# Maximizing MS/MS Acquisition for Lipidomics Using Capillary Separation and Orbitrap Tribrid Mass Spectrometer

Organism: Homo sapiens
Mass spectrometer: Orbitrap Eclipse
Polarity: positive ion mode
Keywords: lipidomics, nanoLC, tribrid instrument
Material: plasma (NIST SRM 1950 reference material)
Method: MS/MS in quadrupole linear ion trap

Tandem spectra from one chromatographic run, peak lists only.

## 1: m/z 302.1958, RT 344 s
90.9970|0.446
99.0031|0.811
100.0311|0.370
102.0820|1.000
103.0701|0.498
123.1110|0.632
212.9180|0.456
214.9770|0.287
235.0220|0.307
285.1710|0.288

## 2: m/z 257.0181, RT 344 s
54.9020|0.210
56.9801|0.386
81.0090|0.478
85.0360|0.170
102.0920|1.000
123.1281|0.639
143.0141|0.283
144.9691|0.227
193.1650|0.273
202.0700|0.514

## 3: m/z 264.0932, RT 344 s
80.9951|0.073
102.0900|0.130
144.1091|0.072
201.9280|0.045
204.0231|0.511
221.9860|1.000
247.1821|0.040

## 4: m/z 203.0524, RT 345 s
87.0850|0.175
107.0641|0.151
120.9741|0.296
123.0000|0.250
124.0120|0.200
146.0880|0.469
148.9581|1.000
159.0790|0.172
187.1130|0.181
188.0170|0.309

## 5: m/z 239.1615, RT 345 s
73.0860|0.476
85.9610|0.563
88.9540|0.416
90.9950|0.858
98.9730|1.000
117.0271|0.779
134.9770|0.423
156.0000|0.594
216.9640|0.524
222.1000|0.488

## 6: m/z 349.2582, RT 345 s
56.9850|0.329
98.9500|0.188
119.1050|0.122
123.0040|0.137
147.0060|1.000
148.9400|0.244
169.0030|0.149
184.1700|0.130
229.0440|0.432
264.0831|0.128

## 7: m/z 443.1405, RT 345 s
56.9390|0.094
70.9950|0.105
121.0930|0.042
139.1241|0.172
149.0251|0.046
185.1120|0.299
203.1201|1.000
222.0660|0.076
239.1400|0.063
240.0051|0.081

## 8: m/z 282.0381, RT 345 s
56.9850|0.274
70.9211|0.347
72.9741|0.497
90.9390|0.596
142.1340|0.637
150.0510|1.000
226.0030|0.279
264.0860|0.357
265.9731|0.272
267.9781|0.494

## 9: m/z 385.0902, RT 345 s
91.0860|0.241
102.0120|0.282
167.0080|0.246
167.9950|0.198
221.0830|0.291
222.0480|0.544
225.0311|0.922
226.0350|1.000
239.0260|0.302
240.0161|0.328

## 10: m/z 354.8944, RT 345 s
73.0071|0.750
80.9260|0.052
82.9820|0.096
90.9761|0.683
158.8410|0.061
218.9240|0.042
258.7310|0.085
268.8850|0.100
285.0120|1.000

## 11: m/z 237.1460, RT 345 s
58.9030|0.662
81.0861|0.538
83.0800|0.520
90.9810|1.000
95.0621|0.400
104.9470|0.354
109.0750|0.342
121.1070|0.349
135.1591|0.365
159.0910|0.405

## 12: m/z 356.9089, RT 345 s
72.9900|0.189
90.9581|0.892
123.1421|0.314
143.0811|0.366
202.0860|0.180
216.1140|0.602
220.9581|1.000
250.1680|0.227
287.0360|0.233
289.0310|0.203

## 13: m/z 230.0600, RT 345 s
69.0370|0.196
88.9291|0.334
100.0910|0.336
101.0900|0.426
147.9321|0.306
184.0580|0.221
185.9880|0.312
202.0390|1.000
212.1021|0.559
220.0561|0.206

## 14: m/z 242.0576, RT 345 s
86.0320|0.575
114.0770|0.284
126.1460|0.612
157.9360|1.000
159.9111|0.417
164.0410|0.241
175.8850|0.406
214.1160|0.205
215.9830|0.857
233.9560|0.171

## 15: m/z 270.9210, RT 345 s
81.0630|0.192
105.0510|1.000
116.9410|0.144
123.0361|0.170
130.1010|0.139
135.0000|0.671
142.0620|0.263
144.9440|0.139
203.0460|0.188
242.8970|0.314

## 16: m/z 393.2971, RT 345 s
102.0540|0.766
123.1330|1.000
143.0631|0.488
184.0070|0.803
201.9230|0.462
202.2400|0.371
215.2441|0.529
216.2011|0.707
226.9971|0.325
250.0930|0.426

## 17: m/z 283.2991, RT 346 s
54.9211|0.116
88.0760|0.397
142.1060|1.000

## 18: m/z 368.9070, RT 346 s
73.0010|0.066
90.9930|0.119
149.0370|0.934
166.9771|0.881
225.0050|0.061
280.9060|0.109
281.2400|0.079
298.9441|1.000
300.8080|0.088
327.0821|0.306

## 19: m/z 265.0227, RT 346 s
56.9340|0.313
81.0461|0.413
84.0631|0.278
99.0260|0.624
102.0051|1.000
123.1401|0.429
145.0110|0.711
158.9520|0.517
184.1540|0.255
202.0800|0.322

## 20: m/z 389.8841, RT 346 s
90.8950|0.767
102.1340|0.364
123.1001|0.745
184.1421|0.416
202.1321|1.000
203.0060|0.228
216.0700|0.457
275.9171|0.269
284.9720|0.249
285.2790|0.195

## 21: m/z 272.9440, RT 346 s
56.9311|0.425
90.8901|1.000
135.0041|0.439
142.9290|0.555
147.0150|0.700
165.0361|0.497
175.0750|0.418
214.9830|0.494
222.7581|0.369
255.1801|0.947

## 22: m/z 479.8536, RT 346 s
102.0320|0.278
168.9760|0.276
222.9550|0.299
224.9461|0.275
234.9041|0.295
275.8331|1.000
296.8530|0.230
334.9271|0.268
335.3240|0.331
412.1770|0.217

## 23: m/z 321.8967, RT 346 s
90.9540|1.000
102.1001|0.447
123.1110|0.354
143.0421|0.193
163.8230|0.151
164.1230|0.222
193.2011|0.233
202.1001|0.255
209.0070|0.244
225.7760|0.361

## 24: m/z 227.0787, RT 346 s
54.9930|0.459
72.9771|0.086
83.1100|0.241
84.9481|0.046
90.9380|1.000

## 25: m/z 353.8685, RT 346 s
81.0021|0.231
86.9450|0.251
90.9650|0.673
141.8530|0.201
220.0151|0.189
257.9520|0.216
258.8330|1.000
275.8700|0.212
285.9880|0.193
286.2950|0.257

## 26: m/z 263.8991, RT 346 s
81.0620|0.080
101.0361|0.042
102.1110|0.074
123.1350|0.084
202.2231|0.060
203.9730|0.531
206.1690|0.044
221.1960|0.041
222.0361|1.000
246.0720|0.045

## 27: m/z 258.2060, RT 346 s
56.9310|0.116
57.9871|0.427
81.0610|0.108
123.0741|0.173
158.1640|0.205
173.9300|0.112
176.1050|0.108
202.0360|0.196
212.0840|0.427
230.0810|1.000

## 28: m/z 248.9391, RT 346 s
57.0000|0.366
58.9960|0.236
86.0900|0.206
115.0530|0.191
117.9560|0.275
133.0740|0.193
137.1051|0.297
161.0410|0.938
193.0390|1.000
220.9110|0.309

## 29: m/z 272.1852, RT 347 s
57.0140|0.191
58.0311|1.000
81.0551|0.333
98.9780|0.138
102.0780|0.175
123.1370|0.426
140.0950|0.151
144.9680|0.168
163.9990|0.829
216.0100|0.165

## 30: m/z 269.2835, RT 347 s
54.9841|0.282
57.0010|0.111
69.0660|0.070
70.9981|0.046
81.0281|0.072
82.9501|0.042
85.0750|0.053
97.1001|0.051
98.9921|1.000

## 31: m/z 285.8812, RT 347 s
56.9620|0.472
81.0021|0.539
84.9240|0.598
86.0870|0.768
90.9831|0.998
123.1060|0.751
145.0190|0.643
213.9001|1.000
219.1091|0.671
243.9151|0.581

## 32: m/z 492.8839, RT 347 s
90.9810|0.225
202.0440|0.120
203.2020|0.068
220.9160|0.458
288.9280|1.000
292.1060|0.086
298.8560|0.094
366.8290|0.078
378.8111|0.067
385.8280|0.110

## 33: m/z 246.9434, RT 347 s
54.9761|0.089
86.1111|0.076
100.1110|0.468
145.0061|0.081
147.0480|0.085
148.9950|0.088
177.0081|0.083
219.0880|0.140
224.0921|1.000
229.1101|0.180

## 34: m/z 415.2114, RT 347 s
72.9500|0.252
81.0000|0.113
91.0180|0.421
119.0561|1.000
143.0000|0.142
158.8751|0.070
218.9560|0.044
220.9520|0.086
243.2021|0.045
344.9311|0.776

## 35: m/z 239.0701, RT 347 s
57.0230|0.257
59.0300|0.146
72.9360|0.448
81.0640|0.126
89.0531|0.484
91.0110|1.000
104.9940|0.393
109.0810|0.194
211.0790|0.126
220.9070|0.540

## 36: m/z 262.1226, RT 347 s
80.9840|0.110
98.9591|0.355
160.0490|0.106
163.9500|0.139
202.0721|1.000
203.9980|0.312
218.0170|0.133
219.2270|0.124
220.0271|0.667
244.2170|0.214

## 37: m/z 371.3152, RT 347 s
72.9480|0.664
91.0050|0.765
111.0030|0.248
129.0591|0.171
231.8691|0.162
284.8780|0.155
287.0781|1.000
301.0261|0.225
355.0041|0.191
357.0161|0.319

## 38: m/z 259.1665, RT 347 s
86.0260|0.262
128.9521|0.208
156.9521|0.256
158.9370|1.000
166.9610|0.204
183.0160|0.233
184.9450|0.234
188.8990|0.156
213.0500|0.333
214.9090|0.787

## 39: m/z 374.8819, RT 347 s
90.9990|1.000
99.0361|0.252
123.1220|0.166
156.1651|0.131
158.9400|0.581
170.9660|0.685
202.1001|0.260
238.8650|0.120
286.8730|0.137
306.8640|0.144

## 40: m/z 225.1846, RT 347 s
54.9321|1.000
79.0130|0.139
81.0380|0.355
105.0400|0.405
196.9760|0.046

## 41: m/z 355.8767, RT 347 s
72.9870|0.646
73.9380|0.156
80.9800|0.157
90.9780|0.669
92.0290|0.153
201.9590|0.313
269.9011|0.161
285.1130|0.259
285.9731|1.000
287.7200|0.208

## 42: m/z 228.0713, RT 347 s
54.9130|1.000
55.9721|0.505
56.9580|0.198
60.0750|0.233
73.0090|0.191
83.0620|0.514
84.1050|0.394
90.8590|0.379
144.9670|0.146
200.1761|0.193

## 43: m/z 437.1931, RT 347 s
101.9981|0.303
123.0941|0.738
184.1150|0.289
193.0971|0.306
202.0370|0.423
216.0690|0.581
238.2430|0.263
240.8771|0.340
301.0201|1.000
365.8251|0.365

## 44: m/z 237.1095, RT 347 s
56.9790|0.271
58.9370|0.322
81.1160|0.265
90.9211|0.811
95.0651|0.283
105.1280|0.224
169.8130|0.261
181.1270|0.274
219.1510|0.194
237.1120|1.000

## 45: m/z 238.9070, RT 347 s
54.9221|0.389
56.9880|0.318
86.0150|0.354
91.0080|0.766
97.1161|0.288
105.0220|1.000
120.9550|0.267
156.8271|0.314
158.9921|0.274
197.0770|0.363

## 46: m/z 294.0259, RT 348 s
90.9061|0.288
101.0140|0.207
102.1420|0.345
103.0850|0.134
157.0330|0.148
164.0331|1.000
202.1430|0.311
203.1060|0.143
225.7760|0.191
276.2230|0.124

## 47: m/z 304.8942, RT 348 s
80.9641|0.064
90.9221|0.215
102.1301|0.104
123.1141|0.088
143.1670|0.063
144.9980|0.054
164.0491|1.000
168.9040|0.086
202.2260|0.050
246.1430|0.050

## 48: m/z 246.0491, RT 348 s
69.0180|0.460
84.0600|0.561
98.9961|0.571
100.9721|0.392
102.0040|0.641
115.0530|1.000
161.9530|0.459
164.0010|0.630
203.9890|0.722
205.1001|0.360

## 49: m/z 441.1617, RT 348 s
91.0140|0.136
99.1021|1.000
102.0891|0.130
140.0770|0.054
158.8940|0.092
168.9271|0.094
184.1460|0.122
315.3760|0.042
352.0280|0.283
392.2640|0.040

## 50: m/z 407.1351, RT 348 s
80.9560|0.256
90.9351|0.166
102.0141|0.357
134.9530|0.266
226.2040|0.142
241.1051|0.162
270.9141|1.000
292.7200|0.154
310.9351|0.230
335.1811|0.178

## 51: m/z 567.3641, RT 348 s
80.9820|0.050
123.0901|0.090
166.1930|0.204
202.0021|0.111
284.0730|0.379
285.0500|0.076
363.4010|0.081
367.2650|0.042
410.3111|0.044
485.3160|1.000

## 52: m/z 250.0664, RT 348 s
81.0861|0.909
84.0000|1.000
98.9990|0.951
102.0711|0.569
115.0130|0.451
123.0480|0.685
145.0110|0.995
159.0610|0.760
202.1670|0.995
232.0901|0.484

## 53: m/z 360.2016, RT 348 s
80.9751|0.124
90.9450|0.178
99.0040|0.396
102.0820|1.000
115.0870|0.192
123.0831|0.395
158.8851|0.274
163.0361|0.394
216.0930|0.338
260.0421|0.277

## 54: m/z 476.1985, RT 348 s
223.0101|0.380
224.0341|0.420
226.0350|0.386
227.0860|0.437
240.9830|0.488
296.1660|0.381
334.7490|1.000
355.9850|0.517
371.1250|0.515
371.9641|0.588

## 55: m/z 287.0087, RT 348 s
69.0800|0.389
82.8840|0.549
91.0090|0.417
99.0881|1.000
111.1160|0.387
166.8840|0.615
214.8361|0.253
215.2090|0.277
229.1340|0.261
269.1870|0.302

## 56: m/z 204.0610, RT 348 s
54.9440|0.545
85.9480|0.169
88.0290|0.122
100.0891|1.000
147.9050|0.319
149.0460|0.098
150.0220|0.264
168.0590|0.211
173.8630|0.094
182.8850|0.092

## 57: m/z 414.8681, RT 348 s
73.0010|0.168
80.8830|0.204
91.0480|0.646
119.0970|1.000
142.9770|0.209
158.9871|0.234
220.8690|0.198
288.8841|0.135
344.6801|0.421
345.0860|0.330

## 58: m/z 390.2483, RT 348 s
99.0160|0.271
123.0540|1.000
143.0821|0.395
163.8571|0.241
171.0290|0.224
184.0960|0.328
246.0071|0.357
267.0040|0.365
289.9200|0.389
290.2801|0.396

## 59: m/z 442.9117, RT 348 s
90.9640|0.332
102.1040|0.137
149.0230|0.280
167.0280|0.180
170.9290|0.334
184.0820|0.136
221.0740|0.911
239.0141|1.000
285.1350|0.137
299.0431|0.185

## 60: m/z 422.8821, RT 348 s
82.9230|0.295
90.8830|0.365
158.8690|0.245
202.1250|0.671
216.1181|0.254
218.8031|0.227
284.7510|0.308
286.8890|0.280
300.0850|1.000
304.7701|0.177

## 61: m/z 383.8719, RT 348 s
90.9520|0.714
123.1521|0.508
215.9040|0.299
217.0231|0.298
242.1890|1.000
242.9270|0.415
265.8790|0.396
293.8791|0.313
315.7920|0.484
316.1050|0.381

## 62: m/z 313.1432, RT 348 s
54.9161|0.273
81.0730|0.347
91.0570|0.295
102.0611|1.000
123.0680|0.605
193.1750|0.451
202.0841|0.385
203.0721|0.280
225.9821|0.329
246.1490|0.365

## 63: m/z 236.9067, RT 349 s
56.9410|1.000
57.9710|0.349
86.0421|0.377
95.0670|0.379
102.1030|0.323
140.9341|0.431
179.0771|0.273
180.0730|0.690
204.0321|0.269
219.0520|0.773

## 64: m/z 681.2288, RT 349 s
149.0811|0.285
166.9011|0.440
221.1291|1.000
225.0711|0.850
226.9751|0.251
238.9970|0.701
281.0900|0.236
295.1020|0.527
299.0630|0.798
495.6651|0.211

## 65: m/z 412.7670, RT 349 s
80.9470|1.000
91.0140|0.686
123.1060|0.699
158.9440|0.446
201.8820|0.667
202.2500|0.492
209.0020|0.512
216.8441|0.624
219.0501|0.926
313.1040|0.516

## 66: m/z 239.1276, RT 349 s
56.9431|0.185
73.0010|0.473
81.0211|0.141
89.0190|0.294
91.0510|0.877
95.0051|0.130
105.0461|0.334
133.0800|0.173
163.0000|0.135
221.0170|1.000

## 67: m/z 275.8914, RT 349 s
80.9820|0.120
90.9201|1.000
99.0760|0.594
119.8570|0.114
163.8920|0.203
204.0790|0.261
209.1330|0.122
222.0090|0.320
225.7841|0.153
226.1250|0.172

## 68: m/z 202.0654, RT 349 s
56.9630|0.053
61.9800|0.377
84.1171|0.108
85.0360|0.073
99.0680|0.095
101.0411|0.055
102.1060|1.000
115.1031|0.075
123.0950|0.090
144.9931|0.178

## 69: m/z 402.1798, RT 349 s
99.0471|1.000
100.0571|0.345
221.0551|0.222
222.1170|0.291
225.0430|0.467
226.0130|0.621
239.1470|0.224
240.2400|0.190
296.1920|0.364
314.0581|0.174

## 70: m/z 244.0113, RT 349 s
54.9811|0.934
72.9950|0.249
83.0561|1.000
84.9790|0.810
101.9621|0.654
103.0430|0.306
143.9921|0.404
160.0081|0.331
163.9371|0.778
202.0570|0.243

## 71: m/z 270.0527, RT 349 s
54.9490|0.360
71.0260|0.168
81.0201|0.149
83.0021|0.131
99.0770|1.000
100.0800|0.625
133.8550|0.218
158.0841|0.363
164.0441|0.562
241.7931|0.078

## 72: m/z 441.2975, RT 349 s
98.9810|1.000
102.1130|0.164
140.0751|0.086
184.2041|0.054
341.3150|0.063
352.1980|0.339

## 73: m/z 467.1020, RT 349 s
80.9770|0.513
84.0820|1.000
90.9360|0.563
233.9940|0.299
262.9030|0.275
273.1181|0.262
306.7580|0.322
330.9821|0.925
370.9230|0.645
385.2320|0.380

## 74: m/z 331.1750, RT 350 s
54.9380|0.108
72.9660|0.066
80.9440|0.108
91.0350|0.072
99.0171|1.000
108.0750|0.145
116.9900|0.082
215.0390|0.132
228.9260|0.157
270.8460|0.089

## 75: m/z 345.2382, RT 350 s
204.0811|0.307
222.1351|1.000

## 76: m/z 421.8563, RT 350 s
80.9471|1.000
184.0370|0.474
202.1341|0.580
216.9291|0.448
280.8031|0.697
285.7861|0.578
286.1360|0.382
298.9980|0.463
307.7971|0.917
326.0710|0.670

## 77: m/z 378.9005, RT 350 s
81.0900|0.508
84.0160|0.450
143.0491|0.995
184.2260|0.654
201.9930|0.869
216.1050|1.000
243.0330|0.513
250.2321|0.548
260.0571|0.779
310.8140|0.842

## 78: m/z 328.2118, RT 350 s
81.0561|0.336
84.0831|0.220
102.1100|0.263
143.0441|0.453
202.1150|0.865
216.1070|0.291
221.1010|0.692
224.9680|0.290
228.1090|0.275
239.0660|1.000

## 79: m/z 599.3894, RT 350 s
84.0540|0.093
102.0261|0.271
122.9950|0.130
166.1360|0.110
184.1671|0.711
216.1120|0.522
285.1681|0.088
298.1520|1.000
385.1650|0.318
499.3110|0.228

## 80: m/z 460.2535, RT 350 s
123.1310|0.336
149.0691|0.104
159.0160|0.191
166.9380|0.101
216.1730|1.000
225.0430|0.135
239.0210|0.095
240.1100|0.118
246.1790|0.770
360.1170|0.349

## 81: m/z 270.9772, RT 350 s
56.9561|0.294
81.0190|0.379
88.0770|0.428
104.9710|1.000
123.0860|0.334
134.8981|0.934
142.0210|0.703
202.9820|0.264
229.0440|0.256
242.9211|0.265

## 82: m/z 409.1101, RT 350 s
90.9860|0.243
102.1290|0.108
123.1340|0.093
193.1300|0.139
216.1341|0.098
229.0020|1.000
271.0060|0.973
272.7220|0.102
273.0850|0.280
340.8781|0.224

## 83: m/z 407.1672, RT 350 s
135.0190|1.000
226.8910|0.322
270.7851|0.945
289.0351|0.439
292.7800|0.288
293.2870|0.305
306.8220|0.323
334.9780|0.250
338.9530|0.381
356.9800|0.261

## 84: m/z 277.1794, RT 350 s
57.9870|1.000
80.9780|0.273
123.1590|0.471
145.0170|0.300
158.9810|0.326
159.9930|0.266
171.0950|0.414
202.1421|0.560
215.0741|0.248
236.1900|0.596

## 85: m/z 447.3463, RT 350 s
71.0740|0.263
73.0371|0.253
84.9660|0.380
98.9880|0.252
148.9871|1.000
150.1601|0.197
166.9170|0.231
360.0191|0.594
361.0691|0.456
361.9640|0.837

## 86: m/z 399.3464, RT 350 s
56.9500|0.082
101.0900|0.085
111.0281|0.104
166.9080|0.061
198.9200|0.100
200.0170|0.078
213.1390|0.082
214.9581|0.606
240.9541|0.361
258.9490|1.000

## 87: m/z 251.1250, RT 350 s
56.9570|0.092
58.9111|1.000
95.0560|0.114
99.0220|0.243
120.1110|0.094
148.9491|0.292
152.9931|0.052
191.1870|0.061
223.0630|0.076
233.2000|0.063

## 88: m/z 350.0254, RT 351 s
80.9870|0.179
84.1000|0.122
123.0380|0.440
143.1340|0.418
145.0100|0.144
159.1451|0.271
164.0540|0.271
202.0460|1.000
216.0840|0.599
250.1920|0.271

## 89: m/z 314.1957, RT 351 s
54.9221|0.484
56.9890|0.048
81.0300|0.279
91.0141|1.000
92.0390|0.616
99.0070|0.070
148.9581|0.452
149.9440|0.335
216.1200|0.042
225.1080|0.547

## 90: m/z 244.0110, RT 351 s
54.9820|0.095
84.0701|0.188
84.9170|0.064
99.0170|0.080
102.0410|0.074
126.1040|0.119
144.9890|0.156
202.1561|0.091
204.0341|1.000
222.0650|0.872

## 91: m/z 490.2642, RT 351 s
99.0290|0.186
102.0340|0.692
123.1121|0.226
184.0521|0.215
246.1260|1.000
348.7350|0.116
349.0350|0.124
390.1160|0.251
404.0210|0.193
420.1050|0.198

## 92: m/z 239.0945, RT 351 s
73.0041|0.300
86.0760|0.322
91.0081|0.822
99.0281|0.406
116.8830|0.367
123.9390|0.368
158.0361|0.351
213.9930|0.499
221.8550|0.300
222.1860|1.000

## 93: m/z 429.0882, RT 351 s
56.9660|0.139
121.0530|0.124
139.1040|0.295
140.1371|0.154
185.1170|0.207
186.1331|0.143
203.0950|1.000
204.1320|0.662
240.9840|0.047
286.9510|0.057

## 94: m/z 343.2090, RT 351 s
91.0030|0.201
102.0261|0.174
123.1230|0.160
144.0860|0.319
163.0730|0.123
202.0950|0.192
203.0120|1.000
220.0611|0.373
221.0600|0.414
326.9120|0.208

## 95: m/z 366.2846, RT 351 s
56.9080|1.000
58.9780|0.485
99.0630|0.314
101.1360|0.552
102.0641|0.574
122.9621|0.566
183.9281|0.313
202.0520|0.730
203.9751|0.397
284.9360|0.393

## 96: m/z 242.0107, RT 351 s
86.0400|0.696
114.1111|0.290
126.1350|0.571
157.9530|1.000
160.0211|0.469
164.0860|0.182
175.9720|0.400
214.0600|0.243
216.0270|0.894
233.9111|0.075

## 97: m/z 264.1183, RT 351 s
80.9460|0.109
102.0881|0.149
123.1051|0.076
144.1360|0.054
202.0940|0.112
204.0901|0.425
206.1290|0.051
220.1210|0.054
221.1340|0.051
222.0260|1.000

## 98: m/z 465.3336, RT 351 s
73.0350|0.477
92.0550|0.524
123.0530|0.434
335.1541|0.800
343.9180|0.429
359.8931|0.553
360.7500|1.000
361.9870|0.578
362.3351|0.718
432.3300|0.839

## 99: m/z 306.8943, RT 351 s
90.9020|0.943
102.0660|0.075
143.0970|0.060
159.0420|0.088
165.8850|0.063
170.8540|1.000
186.9601|0.080
216.8361|0.057
271.1171|0.086
289.2601|0.080

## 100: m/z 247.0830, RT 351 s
54.9331|0.168
56.9840|0.141
100.0910|0.443
121.0130|0.140
149.0470|0.102
186.9651|0.121
189.0891|0.120
201.1101|0.127
219.0740|0.103
224.0681|1.000

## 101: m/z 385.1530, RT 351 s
90.9881|0.340
102.1010|0.307
142.9630|0.251
149.0600|0.218
166.9491|0.212
223.0880|0.219
225.0000|0.699
225.9961|0.229
227.0240|1.000
241.0960|0.363

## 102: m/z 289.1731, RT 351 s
90.9280|1.000
99.0160|0.068
148.0970|0.156
166.1030|0.124
220.9500|0.154
271.2361|0.064

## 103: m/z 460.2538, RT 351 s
149.0290|0.752
167.0291|0.364
216.2710|0.910
216.9670|0.726
224.9641|0.582
227.0170|0.859
241.1661|0.412
246.2180|0.967
247.1680|1.000
300.8920|0.370

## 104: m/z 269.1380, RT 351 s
54.9420|0.280
56.0210|0.121
57.0030|0.294
70.9700|0.149
83.0510|0.124
99.0400|1.000
100.0100|0.563
158.1041|0.343
164.1940|0.390
242.0001|0.153

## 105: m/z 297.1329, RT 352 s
54.9450|0.260
57.0380|0.253
72.9990|0.261
80.9890|0.237
83.0760|0.164
91.0840|0.362
225.0370|0.469
227.0410|1.000
229.0440|0.260
283.0481|0.261

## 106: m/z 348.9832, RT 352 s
57.0260|0.239
90.9950|0.306
99.0091|0.207
123.1590|0.211
144.9430|0.350
147.0590|1.000
159.0290|0.203
184.1790|0.212
213.0000|0.381
229.0100|0.387

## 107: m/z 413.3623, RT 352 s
56.9190|0.190
70.9531|0.324
102.0510|0.204
111.0081|0.323
123.1441|0.245
149.0951|0.158
171.0490|0.233
183.9581|0.230
202.0721|0.205
301.1240|1.000

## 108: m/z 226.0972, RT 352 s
54.9370|0.369
72.9611|0.061
83.0800|0.172
90.9550|1.000

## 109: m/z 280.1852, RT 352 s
57.0690|0.168
57.9290|0.147
81.0061|0.076
90.9670|0.081
123.0881|0.135
144.9651|0.059
149.0231|0.979
149.9770|1.000
216.0080|0.074
220.1790|0.057

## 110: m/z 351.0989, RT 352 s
80.8690|0.282
90.9311|0.107
99.0011|1.000
102.1230|0.173
123.1220|0.113
142.9731|0.110
163.9090|0.097
202.0490|0.201
225.9051|0.087
228.8241|0.075

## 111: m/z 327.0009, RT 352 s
80.9901|0.290
84.0280|0.182
99.0380|0.302
143.0830|0.467
145.1320|0.181
202.0701|0.636
221.1770|0.607
225.0580|0.343
228.1260|0.292
239.0361|1.000

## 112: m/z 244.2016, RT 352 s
54.9221|0.916
72.9721|0.250
84.9311|1.000
86.9880|0.318
104.1190|0.272
112.0170|0.253
143.9651|0.591
159.8770|0.625
164.0090|0.955
226.0440|0.362

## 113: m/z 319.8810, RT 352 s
81.0510|0.516
88.9530|0.313
91.0290|0.543
98.9520|0.342
102.1360|0.421
119.8880|0.288
144.9690|0.413
163.9250|1.000
202.1060|0.445
223.9101|0.332

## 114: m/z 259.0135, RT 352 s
86.0190|0.194
101.1360|0.128
128.9250|0.251
156.9390|0.152
158.9840|0.977
166.9700|0.310
182.9411|0.232
212.9241|0.520
215.0320|1.000
241.1310|0.127

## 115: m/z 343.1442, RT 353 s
80.9631|0.366
91.0021|0.334
102.0470|0.234
105.0531|0.209
123.0740|0.349
143.0800|0.276
145.0130|0.187
163.0271|0.369
202.0470|0.770
220.0350|1.000

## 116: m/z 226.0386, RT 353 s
54.9641|0.676
57.0510|0.048
68.9641|0.069
79.0031|0.079
81.0670|0.274
95.0480|0.048
105.0441|1.000
147.0060|0.111
196.9751|0.071

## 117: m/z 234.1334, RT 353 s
44.9420|0.184
54.9400|0.170
84.0710|0.126
101.0591|0.124
110.9861|0.533
144.9290|0.119
155.1140|0.635
172.9971|1.000
217.0031|0.993
234.1330|0.753

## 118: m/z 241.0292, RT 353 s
54.9160|0.348
56.9520|0.677
69.0100|0.536
83.0520|0.423
85.0281|0.330
90.9461|0.824
97.0480|0.432
105.0070|1.000
196.9800|0.336
223.0540|0.632
